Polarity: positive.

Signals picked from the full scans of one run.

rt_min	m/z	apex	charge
10.14	659.357	3.5e1	-
10.14	731.279	1.7e1	-
10.15	141.962	5.7e1	-
10.15	101.008	9.8e0	-
10.15	101.507	9.1e0	-
10.16	367.146	2.7e1	-
10.16	117.962	1.6e1	-
10.16	335.259	1.8e1	-
10.16	140.995	1.7e1	-
10.16	660.364	1.0e1	-
10.16	112.953	8.1e0	-
10.17	497.307	2.9e1	-
10.17	354.274	2.4e1	-
10.20	139.988	3.1e1	-
10.20	415.213	2.4e1	-
10.20	115.965	2.0e1	-
10.20	390.316	1.1e1	-
10.21	241.883	2.2e1	-
10.21	191.181	1.1e1	-
10.22	112.516	1.7e1	-
10.23	700.358	1.1e1	-
10.24	112.960	1.6e1	-
10.24	169.981	1.3e1	-
10.24	102.094	8.1e0	-
10.24	733.261	8.1e0	-
10.25	337.233	1.8e1	-
10.25	695.423	1.4e1	-
10.26	346.299	2.0e1	-
10.26	145.957	8.8e0	-
10.27	476.277	4.2e1	-
10.29	130.969	3.4e1	-
10.29	171.992	1.2e1	-
10.30	100.508	3.6e1	-
10.30	346.294	2.2e1	-
10.31	201.008	9.1e0	-
10.33	404.342	1.6e1	-
10.33	519.331	3.6e1	-
10.34	102.010	8.1e0	-
10.35	186.961	5.1e1	-
10.35	404.331	2.1e1	-
